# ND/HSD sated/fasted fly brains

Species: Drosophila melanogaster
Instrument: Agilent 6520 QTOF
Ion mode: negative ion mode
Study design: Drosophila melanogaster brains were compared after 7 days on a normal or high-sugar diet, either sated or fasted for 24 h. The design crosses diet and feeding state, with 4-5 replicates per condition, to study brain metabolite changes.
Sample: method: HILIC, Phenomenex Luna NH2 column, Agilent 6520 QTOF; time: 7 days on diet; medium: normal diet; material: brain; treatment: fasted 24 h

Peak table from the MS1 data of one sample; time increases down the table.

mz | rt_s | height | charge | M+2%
414.869 | 52 | 6.4e2 | - | -
337.898 | 54 | 1.3e3 | - | -
194.938 | 56 | 1.6e3 | - | -
1010.021 | 56 | 6.7e2 | - | -
285.100 | 57 | 1.5e3 | - | -
212.915 | 57 | 7.1e2 | - | -
233.046 | 59 | 1.1e3 | - | -
417.069 | 61 | 7.4e2 | - | -
417.078 | 62 | 7.1e2 | - | -
435.084 | 63 | 1.5e3 | - | -
235.182 | 63 | 7.3e2 | - | -
94.982 | 63 | 6.3e2 | - | -
414.874 | 64 | 6.4e2 | - | -
253.021 | 68 | 6.7e2 | - | -
134.973 | 69 | 7.9e2 | - | -
193.054 | 70 | 1.1e3 | - | -
807.990 | 70 | 6.2e2 | - | -
270.880 | 71 | 1.3e3 | - | -
395.865 | 71 | 6.8e2 | - | -
177.041 | 73 | 8.4e2 | - | -
330.920 | 73 | 6.4e2 | - | -
254.907 | 73 | 6.2e2 | - | -
214.911 | 74 | 7.7e2 | - | -
138.940 | 74 | 6.8e2 | - | -
352.859 | 74 | 6.2e2 | - | -
186.971 | 75 | 6.5e2 | - | -
1031.977 | 75 | 6.4e2 | - | -
214.915 | 76 | 6.7e2 | - | -
261.058 | 76 | 6.2e2 | - | -
233.049 | 79 | 9.0e2 | - | -
208.070 | 81 | 1.7e3 | - | -
259.920 | 81 | 8.3e2 | - | -
338.894 | 81 | 6.9e2 | - | -
247.048 | 83 | 1.3e3 | - | -
312.907 | 84 | 1.3e3 | - | -
397.864 | 87 | 8.8e2 | - | -
205.161 | 88 | 7.1e2 | - | -
176.985 | 88 | 6.6e2 | - | -
288.907 | 90 | 1.0e3 | - | -
310.898 | 91 | 8.7e2 | - | -
254.904 | 92 | 7.4e2 | - | -
272.877 | 93 | 7.1e2 | - | -
253.019 | 93 | 6.7e2 | - | -
233.045 | 94 | 1.2e3 | - | -
358.875 | 95 | 7.0e2 | - | -
143.109 | 96 | 1.5e3 | - | -
285.044 | 96 | 1.1e3 | - | -
609.554 | 97 | 9.9e2 | 1 | -
431.135 | 97 | 7.5e2 | - | -
637.586 | 97 | 6.8e2 | 1 | -
447.134 | 98 | 1.8e3 | - | -
565.346 | 98 | 1.6e3 | - | -
653.301 | 98 | 1.2e3 | 1 | -
235.181 | 98 | 9.7e2 | - | -
212.076 | 98 | 7.8e2 | - | -
622.543 | 98 | 7.3e2 | - | -
116.997 | 98 | 6.2e2 | - | -
597.527 | 99 | 1.5e3 | - | -
596.335 | 99 | 9.9e2 | 1 | -
524.276 | 99 | 9.7e2 | - | -
714.415 | 99 | 7.4e2 | - | -
240.060 | 99 | 7.0e2 | - | -
397.351 | 99 | 6.8e2 | - | -
585.338 | 99 | 6.8e2 | - | -
679.313 | 99 | 6.2e2 | - | -
508.476 | 101 | 1.7e3 | - | -
534.489 | 101 | 1.3e3 | - | -
562.519 | 101 | 1.1e3 | - | -
545.453 | 101 | 9.1e2 | - | -
227.201 | 101 | 8.9e2 | - | -
350.304 | 101 | 7.8e2 | - | -
364.358 | 101 | 7.4e2 | - | -
314.077 | 101 | 7.0e2 | - | -
682.290 | 101 | 6.4e2 | - | -
242.176 | 102 | 1.3e3 | - | -
671.142 | 102 | 9.0e2 | - | -
367.340 | 102 | 8.5e2 | - | -
594.516 | 102 | 7.9e2 | - | -
177.042 | 102 | 7.6e2 | - | -
371.073 | 102 | 7.2e2 | - | -
616.505 | 102 | 6.9e2 | - | -
358.880 | 102 | 6.5e2 | - | -
431.141 | 102 | 6.3e2 | - | -
219.173 | 102 | 6.3e2 | - | -
402.314 | 103 | 1.6e3 | 1 | -
546.458 | 103 | 1.4e3 | 1 | -
338.271 | 103 | 1.3e3 | - | -
298.260 | 103 | 9.7e2 | - | -
253.217 | 103 | 9.3e2 | - | -
616.514 | 103 | 8.9e2 | - | -
316.244 | 103 | 8.8e2 | - | -
613.542 | 103 | 8.6e2 | - | -
544.451 | 104 | 1.7e3 | - | -
277.221 | 104 | 1.3e3 | - | -
546.453 | 104 | 1.0e3 | 1 | -
669.162 | 104 | 1.0e3 | - | -
671.454 | 104 | 9.8e2 | - | -
388.279 | 104 | 8.5e2 | - | -
316.240 | 104 | 8.0e2 | - | -
412.339 | 104 | 7.1e2 | - | -
1010.022 | 104 | 6.9e2 | - | -
726.516 | 104 | 6.4e2 | - | -
321.215 | 104 | 6.3e2 | - | -
387.272 | 105 | 1.9e3 | - | -
330.220 | 105 | 1.9e3 | - | -
348.229 | 105 | 1.8e3 | - | -
723.488 | 105 | 1.1e3 | - | -
334.233 | 105 | 1.0e3 | - | -
833.598 | 105 | 8.1e2 | 1 | -
720.456 | 105 | 8.0e2 | - | -
702.455 | 105 | 8.0e2 | - | -
293.226 | 105 | 8.0e2 | - | -
401.269 | 105 | 8.0e2 | - | -
674.479 | 105 | 7.9e2 | - | -
675.479 | 105 | 6.9e2 | - | -
812.543 | 106 | 1.6e3 | 1 | -
704.459 | 106 | 1.6e3 | 1 | 46
659.469 | 106 | 1.4e3 | - | -
828.571 | 106 | 1.3e3 | 1 | -
802.570 | 106 | 1.2e3 | - | -
657.456 | 106 | 1.2e3 | - | -
691.454 | 106 | 8.9e2 | - | -
770.566 | 106 | 7.4e2 | - | -
767.529 | 106 | 7.3e2 | - | -
852.542 | 107 | 1.4e3 | 1 | -
969.000 | 107 | 9.7e2 | - | -
827.552 | 107 | 8.2e2 | - | -
782.563 | 107 | 8.2e2 | - | -
994.029 | 107 | 7.5e2 | - | -
693.449 | 108 | 1.1e3 | 1 | -
756.550 | 108 | 1.0e3 | - | -
878.558 | 108 | 9.3e2 | - | -
721.474 | 108 | 9.0e2 | - | -
802.556 | 108 | 8.4e2 | 1 | -
780.550 | 108 | 8.4e2 | - | -
722.477 | 108 | 8.3e2 | - | -
876.543 | 108 | 8.2e2 | 1 | -
796.548 | 108 | 6.7e2 | - | -
766.527 | 109 | 1.7e3 | - | -
578.340 | 109 | 1.3e3 | 1 | -
582.346 | 109 | 1.2e3 | - | -
554.333 | 109 | 1.1e3 | - | -
854.557 | 109 | 1.0e3 | 1 | -
556.324 | 109 | 9.3e2 | - | -
552.328 | 109 | 7.9e2 | - | -
691.975 | 110 | 1.9e3 | 1 | -
1030.013 | 110 | 1.8e3 | - | -
795.556 | 110 | 1.7e3 | - | -
233.045 | 110 | 1.5e3 | - | -
193.052 | 110 | 1.5e3 | - | -
794.004 | 110 | 1.0e3 | - | -
120.038 | 110 | 1.0e3 | - | -
768.540 | 110 | 9.1e2 | - | -
247.050 | 110 | 8.5e2 | - | -
1031.981 | 110 | 8.4e2 | - | -
605.998 | 110 | 8.3e2 | - | -
706.995 | 110 | 7.8e2 | - | -
698.488 | 111 | 1.6e3 | - | -
132.936 | 111 | 1.4e3 | - | -
699.298 | 111 | 1.4e3 | - | -
332.231 | 111 | 1.3e3 | - | -
285.046 | 111 | 8.3e2 | - | -
813.540 | 111 | 8.3e2 | - | -
473.282 | 111 | 7.7e2 | - | -
577.338 | 111 | 7.2e2 | - | -
1062.020 | 111 | 7.0e2 | - | -
210.149 | 111 | 6.7e2 | - | -
661.523 | 112 | 1.7e3 | - | -
396.348 | 112 | 1.6e3 | - | -
700.515 | 112 | 1.3e3 | - | -
631.486 | 112 | 1.3e3 | 1 | -
657.486 | 112 | 1.2e3 | - | -
297.047 | 112 | 1.1e3 | - | -
685.527 | 112 | 9.5e2 | - | -
722.489 | 112 | 8.5e2 | - | -
240.062 | 112 | 7.2e2 | - | -
710.478 | 112 | 6.7e2 | 1 | -
235.178 | 112 | 6.4e2 | - | -
210.918 | 113 | 1.5e3 | - | -
673.272 | 113 | 1.3e3 | - | -
681.297 | 113 | 1.3e3 | 1 | -
724.505 | 113 | 9.7e2 | - | -
826.535 | 113 | 9.4e2 | - | -
880.573 | 113 | 7.2e2 | - | -
734.479 | 113 | 6.3e2 | - | -
754.564 | 114 | 9.5e2 | - | -
286.911 | 114 | 9.1e2 | - | -
731.559 | 114 | 8.6e2 | - | -
447.132 | 114 | 7.9e2 | - | -
679.318 | 114 | 7.1e2 | - | -
622.545 | 114 | 6.4e2 | - | -
721.483 | 115 | 9.2e2 | - | -
176.982 | 115 | 9.1e2 | - | -
655.576 | 115 | 7.8e2 | - | -
590.490 | 115 | 7.6e2 | - | -
431.144 | 115 | 7.3e2 | - | -
662.526 | 115 | 6.6e2 | - | -
171.138 | 116 | 1.4e3 | - | -
141.017 | 116 | 1.3e3 | - | -
849.607 | 116 | 1.3e3 | - | -
